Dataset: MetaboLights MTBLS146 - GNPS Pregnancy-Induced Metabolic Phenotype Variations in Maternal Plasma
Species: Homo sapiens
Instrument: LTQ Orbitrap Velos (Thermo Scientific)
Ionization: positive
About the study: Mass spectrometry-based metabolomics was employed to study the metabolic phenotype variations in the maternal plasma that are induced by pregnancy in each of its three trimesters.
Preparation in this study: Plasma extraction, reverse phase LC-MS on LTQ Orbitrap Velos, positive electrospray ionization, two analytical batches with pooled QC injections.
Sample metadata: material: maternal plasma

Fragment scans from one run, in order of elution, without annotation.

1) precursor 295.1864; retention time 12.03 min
mz <- c(183.097, 219.038, 223.159, 232.909, 234.033, 235.167, 239.260, 241.207, 251.156, 252.177, 253.211, 259.153, 263.228, 264.233, 265.092, 267.207, 277.304, 278.300)
intensity <- c(64, 4, 3, 100, 4, 4, 4, 4, 7, 5, 4, 8, 18, 5, 18, 8, 92, 4)

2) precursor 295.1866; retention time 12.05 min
mz <- c(183.061, 197.126, 223.041, 232.904, 238.233, 239.207, 250.727, 252.156, 253.247, 263.231, 265.169, 266.223, 267.300, 277.268, 280.262)
intensity <- c(100, 4, 5, 89, 5, 3, 9, 3, 3, 21, 16, 3, 4, 69, 3)

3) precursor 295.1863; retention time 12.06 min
mz <- c(183.170, 218.905, 222.880, 232.918, 238.296, 251.178, 252.285, 263.263, 265.173, 267.171, 277.309)
intensity <- c(100, 4, 5, 67, 4, 7, 3, 12, 3, 6, 64)

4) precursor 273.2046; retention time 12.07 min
mz <- c(129.070, 143.102, 161.066, 241.191)
intensity <- c(6, 74, 100, 14)

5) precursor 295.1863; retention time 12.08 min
mz <- c(183.063, 201.165, 219.007, 232.907, 238.283, 251.055, 252.167, 265.024, 267.293, 277.286)
intensity <- c(100, 4, 3, 69, 3, 10, 3, 10, 10, 57)

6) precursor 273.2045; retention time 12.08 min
mz <- c(129.071, 143.106, 161.096, 241.265)
intensity <- c(5, 76, 100, 16)

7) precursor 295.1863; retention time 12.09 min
mz <- c(183.036, 232.861, 233.972, 236.203, 238.273, 251.107, 259.305, 263.234, 265.127, 267.328)
intensity <- c(100, 57, 5, 4, 3, 9, 4, 8, 9, 4)

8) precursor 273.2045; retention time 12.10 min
mz <- c(111.114, 129.035, 143.074, 161.040, 241.183)
intensity <- c(3, 5, 74, 100, 14)

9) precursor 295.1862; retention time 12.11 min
mz <- c(183.048, 232.895, 233.917, 237.090, 238.183, 251.054, 263.246, 265.221)
intensity <- c(100, 57, 8, 3, 5, 6, 14, 7)

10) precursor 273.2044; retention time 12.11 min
mz <- c(129.115, 143.031, 161.038, 241.159)
intensity <- c(4, 73, 100, 16)

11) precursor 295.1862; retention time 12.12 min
mz <- c(175.178, 183.068, 232.921, 233.812, 240.157, 250.800, 252.203, 258.758, 263.240, 265.249, 276.280, 277.335, 279.310)
intensity <- c(3, 100, 65, 5, 3, 13, 3, 5, 20, 8, 3, 37, 3)

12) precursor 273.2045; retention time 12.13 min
mz <- c(111.094, 129.098, 143.072, 161.095, 229.148, 241.213)
intensity <- c(4, 6, 74, 100, 3, 13)

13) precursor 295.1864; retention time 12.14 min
mz <- c(151.200, 171.121, 183.057, 219.032, 223.201, 232.888, 237.108, 238.214, 249.239, 250.220, 251.025, 263.251, 264.283, 265.156, 267.337, 277.260, 280.310)
intensity <- c(4, 4, 100, 5, 3, 95, 8, 4, 5, 3, 5, 16, 8, 12, 4, 47, 6)

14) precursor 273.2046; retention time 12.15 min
mz <- c(111.125, 129.073, 143.068, 161.065, 228.140, 230.131, 241.175)
intensity <- c(4, 8, 73, 100, 4, 3, 16)

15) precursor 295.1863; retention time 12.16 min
mz <- c(183.062, 219.001, 223.042, 232.882, 233.974, 235.169, 237.227, 239.259, 251.218, 252.174, 253.138, 259.266, 262.300, 265.209, 266.249, 277.290, 280.224)
intensity <- c(100, 4, 3, 99, 6, 3, 7, 5, 9, 4, 5, 4, 6, 8, 3, 32, 6)

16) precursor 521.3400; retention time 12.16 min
mz <- c(503.492, 504.304)
intensity <- c(100, 7)

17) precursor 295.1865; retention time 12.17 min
mz <- c(163.128, 183.056, 218.877, 222.962, 232.925, 233.891, 235.155, 237.189, 239.216, 250.981, 253.284, 262.186, 263.227, 264.314, 265.071, 267.199, 277.334, 286.720)
intensity <- c(4, 74, 5, 4, 100, 4, 4, 7, 3, 8, 4, 4, 10, 9, 15, 7, 34, 3)

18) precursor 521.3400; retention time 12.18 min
mz <- c(258.315, 443.477, 503.440, 504.227, 521.341)
intensity <- c(4, 3, 100, 10, 4)

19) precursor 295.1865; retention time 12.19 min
mz <- c(183.041, 218.831, 225.259, 232.892, 233.924, 238.182, 239.181, 249.186, 251.172, 252.178, 253.170, 263.268, 264.325, 265.026, 267.272, 277.228, 286.763)
intensity <- c(66, 4, 5, 100, 5, 3, 4, 3, 5, 3, 4, 15, 3, 9, 6, 21, 7)

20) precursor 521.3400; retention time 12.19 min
mz <- c(185.179, 502.658, 503.581)
intensity <- c(3, 100, 51)

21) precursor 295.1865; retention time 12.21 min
mz <- c(183.066, 197.161, 211.198, 223.177, 232.909, 233.859, 237.224, 251.050, 262.296, 263.218, 264.235, 265.188, 267.300, 278.311, 286.868)
intensity <- c(74, 4, 3, 6, 100, 9, 3, 7, 4, 19, 4, 11, 6, 3, 4)

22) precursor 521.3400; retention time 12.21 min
mz <- c(502.459, 503.332, 504.329)
intensity <- c(61, 100, 4)

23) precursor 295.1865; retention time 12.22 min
mz <- c(183.082, 219.016, 232.877, 249.264, 250.232, 251.203, 254.252, 264.318, 265.030, 267.259, 279.277, 280.337)
intensity <- c(63, 4, 100, 5, 4, 11, 4, 3, 13, 5, 4, 4)

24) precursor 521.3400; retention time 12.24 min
mz <- c(502.662, 503.482)
intensity <- c(100, 49)

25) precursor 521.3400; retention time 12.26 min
mz <- c(185.118, 258.211, 443.347, 503.410, 504.331)
intensity <- c(11, 4, 3, 100, 4)

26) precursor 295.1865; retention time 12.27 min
mz <- c(183.006, 218.942, 232.863, 233.940, 237.142, 238.241, 239.233, 249.293, 251.173, 252.281, 262.191, 263.176, 264.200, 265.138, 267.320, 277.277)
intensity <- c(58, 6, 100, 5, 5, 6, 3, 4, 5, 4, 4, 17, 6, 12, 6, 31)

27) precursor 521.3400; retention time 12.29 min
mz <- c(185.196, 258.278, 503.453, 504.386)
intensity <- c(6, 3, 100, 6)

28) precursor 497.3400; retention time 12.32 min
mz <- c(185.133, 478.674, 479.587)
intensity <- c(5, 100, 63)

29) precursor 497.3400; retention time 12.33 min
mz <- c(185.078, 478.662, 479.511)
intensity <- c(4, 100, 40)

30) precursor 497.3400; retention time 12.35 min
mz <- c(185.097, 478.663, 479.384)
intensity <- c(4, 100, 29)

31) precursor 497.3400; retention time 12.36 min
mz <- c(185.114, 479.353)
intensity <- c(9, 100)

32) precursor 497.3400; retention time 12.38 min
mz <- c(185.099, 478.671, 479.422)
intensity <- c(3, 100, 26)

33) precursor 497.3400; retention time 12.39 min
mz <- c(185.062, 479.337, 480.071)
intensity <- c(11, 100, 3)

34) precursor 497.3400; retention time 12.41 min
mz <- c(185.111, 479.357)
intensity <- c(7, 100)

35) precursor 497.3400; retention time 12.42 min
mz <- c(184.105, 185.073, 479.351, 479.961)
intensity <- c(100, 8, 85, 4)

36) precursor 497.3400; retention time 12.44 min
mz <- c(184.099, 185.057, 479.414)
intensity <- c(100, 8, 74)

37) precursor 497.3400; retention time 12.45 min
mz <- c(185.071, 479.443)
intensity <- c(8, 100)

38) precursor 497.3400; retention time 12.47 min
mz <- c(185.096, 479.429)
intensity <- c(12, 100)

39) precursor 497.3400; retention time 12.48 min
mz <- c(185.142, 478.670)
intensity <- c(4, 100)

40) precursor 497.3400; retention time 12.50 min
mz <- c(185.050, 479.363)
intensity <- c(10, 100)
